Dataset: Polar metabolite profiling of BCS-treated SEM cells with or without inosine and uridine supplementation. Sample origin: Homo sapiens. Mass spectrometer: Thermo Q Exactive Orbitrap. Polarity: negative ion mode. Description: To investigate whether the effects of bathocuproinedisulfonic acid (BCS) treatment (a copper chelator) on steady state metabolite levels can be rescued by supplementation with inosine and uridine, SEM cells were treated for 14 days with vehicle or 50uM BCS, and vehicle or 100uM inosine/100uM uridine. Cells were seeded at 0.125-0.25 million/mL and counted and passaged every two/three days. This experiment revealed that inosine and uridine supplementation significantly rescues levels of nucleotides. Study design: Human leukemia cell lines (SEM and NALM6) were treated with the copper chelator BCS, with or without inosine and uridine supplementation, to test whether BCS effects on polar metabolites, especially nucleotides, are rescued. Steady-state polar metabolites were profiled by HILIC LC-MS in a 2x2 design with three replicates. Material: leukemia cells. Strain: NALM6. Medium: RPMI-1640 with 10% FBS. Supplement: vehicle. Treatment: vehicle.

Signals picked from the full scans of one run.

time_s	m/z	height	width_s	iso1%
910	137.045	3.2e4	49	-
910	130.052	3.0e4	34	-
910	238.892	2.9e4	13	-
910	543.952	2.8e4	32	-
910	127.016	2.6e4	12	-
911	258.921	1.8e5	239	-
911	157.052	3.2e4	14	-
911	108.005	3.1e4	69	-
913	228.999	1.5e5	14	-
913	225.005	3.8e4	26	-
913	269.131	2.9e4	51	-
913	130.089	2.9e4	71	-
913	134.917	2.5e4	11	-
914	317.015	3.4e4	17	-
914	297.918	2.6e4	13	-
914	143.036	2.5e4	10	-
914	259.046	2.2e4	12	-
915	96.960	6.1e5	8	-
915	127.005	4.5e5	65	-
915	175.032	3.9e4	105	-
915	281.249	3.1e4	48	-
915	275.041	2.9e4	7	-
916	198.955	1.8e5	281	-
916	175.018	4.3e4	11	-
916	309.916	4.0e4	147	-
916	165.032	3.2e4	34	-
916	90.028	3.1e4	22	-
916	333.010	3.0e4	31	-
916	407.902	2.9e4	16	-
916	151.053	2.6e4	25	-
916	235.122	2.5e4	13	-
916	154.986	2.4e4	16	-
919	271.987	1.9e5	17	-
919	170.997	4.2e4	72	-
919	127.041	3.4e4	46	-
919	288.975	3.3e4	130	-
919	194.047	2.6e4	39	-
919	394.755	2.3e4	16	-
920	80.965	7.6e5	13	-
920	138.021	6.4e5	29	-
920	335.008	1.4e5	22	-
920	301.020	3.3e4	17	-
920	138.972	3.1e4	63	-
920	123.021	2.9e4	41	-
920	126.906	2.6e4	14	-
921	141.003	1.7e5	18	-
921	365.994	6.2e4	40	-
921	174.963	3.1e4	16	-
921	219.042	2.7e4	31	-
921	138.943	2.6e4	11	-
921	239.020	2.6e4	47	-
922	245.954	8.6e4	25	-
922	297.883	3.3e4	19	-
922	430.864	2.7e4	20	-
924	156.945	3.1e4	23	-
924	339.057	3.0e4	62	-
924	169.099	2.5e4	18	-
924	184.026	2.5e4	13	-
924	163.016	2.3e4	19	-
924	216.993	2.2e4	14	-
925	298.914	8.9e4	169	-
925	184.992	5.8e4	24	-
925	549.932	5.8e4	30	-
925	237.004	5.7e4	16	-
925	358.881	3.7e4	134	-
925	176.934	3.5e4	64	-
925	128.000	3.4e4	77	-
925	210.034	2.6e4	24	-
925	127.078	2.4e4	10	-
925	335.902	2.4e4	19	-
925	458.909	2.2e4	8	-
926	444.948	3.4e5	24	18
926	444.965	8.6e4	17	-
926	222.983	2.8e4	45	-
926	261.025	2.7e4	11	-
927	241.036	4.2e4	35	-
927	368.055	4.1e4	70	-
927	226.182	2.9e4	22	-
927	182.994	2.6e4	23	-
927	189.041	2.5e4	14	-
927	163.053	2.4e4	11	-
927	139.010	2.1e4	10	-
928	396.970	1.4e5	19	-
928	427.940	4.4e4	60	-
928	607.938	3.2e4	36	-
928	112.939	2.8e4	22	-
928	135.047	2.6e4	19	-
928	104.036	2.1e4	12	-
930	96.960	6.4e5	17	-
930	359.026	6.4e4	25	-
930	218.945	3.4e4	162	-
930	151.041	2.6e4	12	-
930	264.899	2.5e4	6	-
931	277.943	2.2e5	121	-
931	570.998	1.2e5	87	32
931	184.962	5.1e4	34	-
931	468.959	4.2e4	93	-
931	408.003	3.7e4	21	-
931	328.031	3.0e4	18	-
931	183.000	2.7e4	34	-
